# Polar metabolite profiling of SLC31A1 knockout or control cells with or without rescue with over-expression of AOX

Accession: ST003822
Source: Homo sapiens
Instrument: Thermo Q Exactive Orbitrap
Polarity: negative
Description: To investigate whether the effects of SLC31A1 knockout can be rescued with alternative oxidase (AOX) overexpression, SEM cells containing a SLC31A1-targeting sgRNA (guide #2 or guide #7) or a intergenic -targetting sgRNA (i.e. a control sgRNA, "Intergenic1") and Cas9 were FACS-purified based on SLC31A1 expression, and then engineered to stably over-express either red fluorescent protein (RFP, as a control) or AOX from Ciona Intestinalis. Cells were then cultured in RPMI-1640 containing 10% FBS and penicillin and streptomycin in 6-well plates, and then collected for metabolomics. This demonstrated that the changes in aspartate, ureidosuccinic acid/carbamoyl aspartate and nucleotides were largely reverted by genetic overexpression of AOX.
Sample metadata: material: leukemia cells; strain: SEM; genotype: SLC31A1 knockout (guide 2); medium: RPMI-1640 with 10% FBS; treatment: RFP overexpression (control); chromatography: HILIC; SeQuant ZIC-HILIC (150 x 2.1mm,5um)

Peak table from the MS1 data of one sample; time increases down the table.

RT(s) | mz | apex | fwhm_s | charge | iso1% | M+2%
431 | 127.004 | 9.2e5 | 24 | - | - | -
431 | 107.024 | 2.8e5 | 18 | - | - | -
431 | 105.023 | 2.5e5 | 13 | - | - | -
431 | 143.108 | 2.3e5 | 61 | - | - | -
431 | 96.009 | 1.5e5 | 33 | - | - | -
431 | 260.054 | 1.4e5 | 14 | - | - | -
431 | 112.012 | 1.2e5 | 16 | - | - | -
431 | 170.046 | 1.1e5 | 24 | - | - | -
431 | 227.202 | 1.1e5 | 23 | - | - | -
431 | 229.083 | 8.7e4 | 9 | - | - | -
431 | 96.970 | 7.8e4 | 9 | - | - | -
433 | 106.023 | 1.1e6 | 18 | - | - | -
433 | 98.025 | 2.4e5 | 61 | - | - | -
433 | 115.076 | 1.6e5 | 46 | - | - | -
433 | 129.056 | 1.4e5 | 18 | - | - | -
433 | 152.036 | 1.4e5 | 39 | - | - | -
433 | 253.003 | 9.4e4 | 12 | - | - | -
433 | 171.067 | 8.8e4 | 10 | - | - | -
434 | 375.075 | 1.5e6 | 21 | 1 | 16 | -
434 | 531.117 | 6.8e5 | 22 | - | - | -
434 | 187.025 | 5.9e5 | 48 | - | - | -
434 | 164.989 | 5.6e5 | 46 | - | - | -
434 | 170.994 | 5.3e5 | 25 | - | - | -
434 | 374.079 | 4.0e5 | 20 | - | - | -
434 | 345.084 | 3.6e5 | 31 | - | - | -
434 | 221.031 | 2.1e5 | 33 | - | - | -
434 | 301.069 | 2.0e5 | 21 | - | - | -
434 | 469.084 | 1.8e5 | 26 | 1 | 31 | -
434 | 306.036 | 1.8e5 | 22 | - | - | -
434 | 216.015 | 1.5e5 | 39 | - | - | -
434 | 279.036 | 1.4e5 | 19 | - | - | -
434 | 139.005 | 1.4e5 | 9 | - | - | -
434 | 112.999 | 7.6e4 | 9 | - | - | -
435 | 190.094 | 1.5e6 | 16 | - | - | -
435 | 206.031 | 1.3e6 | 30 | 1 | 7 | -
435 | 180.067 | 1.3e6 | 15 | 1 | 13 | -
435 | 218.036 | 9.8e5 | 18 | - | - | -
435 | 71.014 | 4.8e5 | 9 | - | - | -
435 | 365.037 | 2.9e5 | 44 | - | - | -
435 | 127.040 | 2.0e5 | 27 | - | - | -
435 | 171.139 | 1.5e5 | 36 | - | - | -
435 | 471.100 | 1.2e5 | 21 | - | - | -
435 | 389.090 | 8.0e4 | 9 | - | - | -
435 | 495.100 | 7.7e4 | 9 | - | - | -
435 | 221.036 | 7.4e4 | 9 | - | - | -
437 | 297.047 | 3.0e5 | 21 | - | - | -
437 | 532.121 | 1.9e5 | 22 | - | - | -
437 | 155.035 | 1.6e5 | 37 | - | - | -
437 | 530.121 | 1.6e5 | 24 | - | - | -
437 | 131.016 | 1.0e5 | 10 | - | - | -
437 | 232.052 | 9.7e4 | 18 | - | - | -
437 | 503.086 | 9.4e4 | 15 | - | - | -
437 | 100.012 | 8.5e4 | 6 | - | - | -
437 | 477.089 | 7.6e4 | 6 | - | - | -
438 | 468.101 | 8.9e4 | 19 | - | - | -
438 | 220.035 | 2.8e5 | 13 | - | - | -
438 | 139.051 | 1.4e5 | 16 | - | - | -
438 | 784.156 | 1.3e5 | 9 | - | - | -
438 | 225.004 | 1.3e5 | 12 | - | - | -
438 | 199.171 | 1.2e5 | 21 | - | - | -
438 | 105.048 | 1.2e5 | 10 | - | - | -
438 | 251.041 | 1.0e5 | 19 | - | - | -
438 | 382.984 | 1.0e5 | 32 | - | - | -
438 | 195.030 | 9.3e4 | 6 | - | - | -
438 | 276.073 | 9.1e4 | 49 | - | - | -
438 | 135.986 | 8.7e4 | 6 | - | - | -
438 | 157.087 | 8.1e4 | 13 | - | - | -
438 | 181.015 | 7.8e4 | 7 | - | - | -
440 | 449.057 | 1.3e5 | 13 | - | - | -
440 | 474.087 | 1.1e5 | 23 | - | - | -
440 | 149.046 | 7.2e5 | 24 | - | - | -
440 | 183.000 | 3.8e5 | 46 | - | - | -
440 | 170.010 | 1.7e5 | 22 | - | - | -
440 | 393.068 | 1.5e5 | 21 | - | - | -
440 | 157.014 | 1.2e5 | 24 | - | - | -
440 | 189.091 | 1.1e5 | 13 | - | - | -
440 | 130.999 | 9.7e4 | 9 | - | - | -
440 | 263.058 | 8.7e4 | 18 | - | - | -
440 | 398.059 | 8.6e4 | 28 | - | - | -
441 | 233.048 | 4.9e5 | 20 | - | - | -
441 | 320.044 | 2.4e5 | 18 | - | - | -
441 | 425.058 | 2.0e5 | 18 | - | - | -
441 | 458.903 | 1.3e5 | 34 | - | - | -
441 | 259.046 | 7.7e5 | 44 | - | - | -
441 | 113.024 | 5.0e5 | 29 | - | - | -
441 | 479.085 | 4.3e5 | 18 | 1 | 13 | -
441 | 476.086 | 4.0e5 | 15 | - | - | -
441 | 401.057 | 2.1e5 | 37 | - | - | -
441 | 406.044 | 2.1e5 | 26 | - | - | -
441 | 148.033 | 1.4e5 | 51 | - | - | -
441 | 153.991 | 1.3e5 | 10 | - | - | -
441 | 219.015 | 1.1e5 | 9 | - | - | -
441 | 202.044 | 1.0e5 | 13 | - | - | -
441 | 101.061 | 9.3e4 | 13 | - | - | -
441 | 478.090 | 8.9e4 | 13 | - | - | -
441 | 256.023 | 8.5e4 | 9 | - | - | -
443 | 162.041 | 7.8e5 | 34 | - | - | -
443 | 193.036 | 3.1e5 | 40 | - | - | -
443 | 229.036 | 2.6e5 | 21 | - | - | -
443 | 131.018 | 2.1e5 | 10 | - | - | -
443 | 200.998 | 1.8e5 | 61 | - | - | -
443 | 121.041 | 1.4e5 | 45 | - | - | -
443 | 475.091 | 1.4e5 | 21 | - | - | -
443 | 137.105 | 1.0e5 | 9 | - | - | -
443 | 136.994 | 1.0e5 | 19 | - | - | -
443 | 347.026 | 8.7e4 | 24 | - | - | -
443 | 87.045 | 8.2e4 | 15 | - | - | -
443 | 112.004 | 8.0e4 | 7 | - | - | -
443 | 505.104 | 7.6e4 | 31 | - | - | -
444 | 241.036 | 1.2e5 | 39 | - | - | -
444 | 366.997 | 2.4e5 | 26 | - | - | -
444 | 74.025 | 1.9e5 | 63 | - | - | -
444 | 419.064 | 1.5e5 | 18 | - | - | -
444 | 153.031 | 1.5e5 | 54 | - | - | -
444 | 118.015 | 1.4e5 | 24 | - | - | -
444 | 251.998 | 1.0e5 | 19 | - | - | -
444 | 172.958 | 9.0e4 | 15 | - | - | -
444 | 592.122 | 7.6e4 | 9 | - | - | -
446 | 87.009 | 1.1e6 | 55 | - | - | -
446 | 102.020 | 3.7e5 | 67 | - | - | -
446 | 197.995 | 1.4e5 | 17 | - | - | -
446 | 139.005 | 9.3e4 | 15 | - | - | -
447 | 523.074 | 1.1e5 | 17 | - | - | -
447 | 408.059 | 1.0e5 | 13 | - | - | -
447 | 437.075 | 1.0e5 | 16 | - | - | -
447 | 276.988 | 1.0e6 | 3 | - | - | -
447 | 586.994 | 8.5e5 | 3 | 1 | 17 | 8
447 | 426.938 | 6.9e5 | 3 | 1 | 14 | 11
447 | 249.043 | 2.3e5 | 18 | - | - | -
447 | 390.049 | 2.0e5 | 25 | - | - | -
447 | 593.119 | 1.8e5 | 18 | 1 | 24 | -
447 | 325.998 | 1.8e5 | 19 | - | - | -
447 | 416.948 | 1.8e5 | 6 | - | - | -
447 | 304.048 | 1.6e5 | 13 | - | - | -
447 | 625.953 | 1.4e5 | 4 | - | - | -
447 | 341.975 | 1.4e5 | 17 | - | - | -
447 | 185.987 | 1.3e5 | 27 | - | - | -
447 | 584.977 | 1.3e5 | 6 | - | - | -
447 | 330.047 | 1.2e5 | 21 | - | - | -
447 | 129.031 | 1.2e5 | 9 | - | - | -
447 | 505.065 | 9.7e4 | 18 | - | - | -
447 | 174.041 | 9.1e4 | 10 | - | - | -
447 | 407.064 | 8.4e4 | 10 | - | - | -
447 | 244.007 | 8.1e4 | 4 | - | - | -
447 | 418.069 | 8.1e4 | 6 | - | - | -
447 | 657.037 | 7.8e4 | 3 | - | - | -
447 | 460.902 | 7.4e4 | 27 | - | - | -
449 | 394.913 | 4.0e5 | 6 | - | - | -
449 | 395.021 | 3.4e5 | 7 | - | - | -
449 | 395.008 | 2.3e5 | 6 | - | - | -
449 | 395.036 | 1.3e5 | 6 | - | - | -
449 | 394.898 | 1.1e5 | 4 | - | - | -
449 | 157.124 | 3.3e5 | 73 | - | - | -
449 | 382.064 | 2.8e5 | 19 | - | - | -
449 | 364.054 | 1.8e5 | 19 | - | - | -
449 | 272.944 | 1.6e5 | 10 | - | - | -
449 | 199.171 | 1.3e5 | 22 | - | - | -
449 | 270.946 | 1.2e5 | 10 | - | - | -
449 | 367.990 | 9.9e4 | 26 | - | - | -
450 | 575.108 | 1.9e5 | 18 | - | - | -
450 | 260.992 | 1.6e6 | 3 | 1 | 15 | -
450 | 303.975 | 1.6e6 | 4 | - | - | -
450 | 80.965 | 1.2e6 | 43 | - | - | -
450 | 261.981 | 1.0e6 | 5 | - | - | -
450 | 275.014 | 5.9e5 | 3 | - | - | -
450 | 233.982 | 4.8e5 | 3 | - | - | -
450 | 362.993 | 4.6e5 | 7 | - | - | -
450 | 165.020 | 3.3e5 | 49 | - | - | -
450 | 135.986 | 3.2e5 | 6 | - | - | -
450 | 277.995 | 3.2e5 | 6 | - | - | -
450 | 154.004 | 2.6e5 | 18 | - | - | -
450 | 398.958 | 2.5e5 | 7 | - | - | -
450 | 321.986 | 2.5e5 | 6 | - | - | -
450 | 283.265 | 2.2e5 | 61 | 1 | 26 | -
450 | 331.049 | 2.0e5 | 31 | - | - | -
450 | 199.991 | 1.9e5 | 43 | - | - | -
450 | 166.055 | 1.8e5 | 42 | - | - | -
450 | 197.997 | 1.7e5 | 14 | - | - | -
450 | 275.002 | 1.6e5 | 13 | - | - | -
450 | 197.977 | 1.6e5 | 18 | - | - | -
450 | 198.986 | 1.4e5 | 36 | - | - | -
450 | 125.002 | 1.3e5 | 16 | - | - | -
450 | 156.996 | 1.2e5 | 9 | - | - | -
450 | 216.052 | 9.6e4 | 12 | - | - | -
450 | 122.007 | 7.4e4 | 7 | - | - | -
452 | 218.031 | 3.5e5 | 45 | - | - | -
452 | 262.057 | 2.6e5 | 20 | - | - | -
452 | 95.980 | 2.1e5 | 40 | - | - | -
452 | 100.040 | 1.9e5 | 46 | - | - | -
452 | 93.035 | 1.8e5 | 42 | - | - | -
452 | 301.057 | 1.6e5 | 25 | - | - | -
452 | 405.086 | 9.7e4 | 12 | - | - | -
453 | 571.077 | 1.1e5 | 12 | 1 | 41 | -
453 | 332.071 | 9.4e4 | 25 | - | - | -
453 | 172.025 | 4.2e5 | 18 | - | - | -
453 | 76.970 | 4.0e5 | 40 | - | - | -
453 | 403.061 | 2.1e5 | 20 | - | - | -
453 | 179.056 | 1.7e5 | 29 | - | - | -
453 | 445.100 | 1.7e5 | 17 | 1 | 14 | -
453 | 234.062 | 1.6e5 | 14 | - | - | -
